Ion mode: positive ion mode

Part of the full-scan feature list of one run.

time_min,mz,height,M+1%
3.95,165.046,7.3e3,-
3.95,288.214,4.1e3,-
3.96,760.582,2.6e4,-
3.96,782.563,8.6e3,-
3.96,177.955,5.6e3,-
3.96,787.599,4.1e3,-
3.97,399.770,1.0e4,48
3.98,165.047,7.1e3,-
3.99,115.961,4.2e3,-
4.00,783.562,4.0e3,-
4.00,272.936,8.7e3,-
4.01,241.978,2.3e4,-
4.01,316.052,1.7e4,-
4.01,198.939,1.7e4,-
4.01,188.919,1.6e4,-
4.01,318.873,1.2e4,-
4.01,273.952,8.2e3,-
4.01,229.141,4.4e3,-
4.02,255.945,1.4e4,-
4.02,786.594,8.2e3,-
4.02,290.945,5.0e3,-
4.04,218.977,3.7e3,-
4.04,414.336,8.2e3,-
4.04,236.999,6.2e3,-
4.04,218.974,3.9e3,-
4.05,788.608,3.8e3,-
4.06,255.942,1.2e4,-
4.06,603.976,3.7e3,-
4.07,126.993,4.7e3,-
4.07,612.978,4.0e3,-
4.07,611.787,3.7e3,-
4.08,237.002,6.0e3,-
4.08,218.148,5.5e3,-
4.08,758.567,4.4e3,-
4.08,630.590,4.2e3,-
4.09,830.418,6.6e3,-
4.09,638.403,4.3e3,-
4.09,629.601,4.0e3,-
4.09,621.587,4.0e3,-
4.09,638.206,5.2e3,-
4.09,638.994,4.0e3,-
4.09,639.394,4.0e3,-
4.10,543.009,4.0e3,-
4.10,656.016,3.8e3,-
4.10,550.343,4.8e3,-
4.10,657.004,4.4e3,-
4.10,647.014,4.2e3,-
4.10,657.797,3.9e3,-
4.10,282.907,3.7e3,-
4.11,759.254,6.0e3,-
4.11,558.509,4.9e3,-
4.11,655.817,4.4e3,-
4.12,557.681,5.4e3,-
4.12,665.616,5.0e3,-
4.12,558.677,4.6e3,-
4.12,674.616,4.3e3,-
4.12,664.616,4.3e3,-
4.12,565.028,5.5e3,-
4.12,565.184,5.1e3,-
4.12,573.191,5.0e3,-
4.12,674.415,5.0e3,-
4.12,565.852,4.6e3,-
4.12,572.360,4.4e3,-
4.13,296.116,1.1e4,-
4.13,579.041,4.8e3,-
4.13,126.990,4.5e3,-
4.13,683.226,4.3e3,-
4.13,571.536,4.2e3,-
4.13,573.348,4.1e3,-
4.13,673.422,3.9e3,-
4.13,255.945,1.2e4,-
4.13,299.112,9.5e3,-
4.13,580.522,5.8e3,-
4.13,578.871,5.1e3,-
4.13,572.192,4.9e3,100
4.13,580.356,4.7e3,113
4.13,692.027,4.4e3,-
4.13,692.228,4.2e3,-
4.13,691.034,4.0e3,-
4.13,579.529,3.8e3,142
4.14,299.108,9.0e3,-
4.14,586.206,5.2e3,-
4.14,586.862,4.6e3,146
4.14,580.040,4.2e3,-
4.14,587.862,6.5e3,-
4.14,594.373,5.8e3,97
4.14,587.031,5.3e3,-
4.14,593.710,4.4e3,-
4.14,587.694,4.2e3,102
4.14,595.367,4.0e3,-
4.14,709.644,3.7e3,-
4.15,595.197,5.8e3,-
4.15,593.550,4.8e3,-
4.15,602.532,4.7e3,-
4.15,609.213,6.0e3,51
4.15,601.871,5.2e3,-
4.15,608.221,4.4e3,-
4.15,602.707,4.4e3,-
4.15,609.876,4.1e3,-
4.15,717.452,3.8e3,-
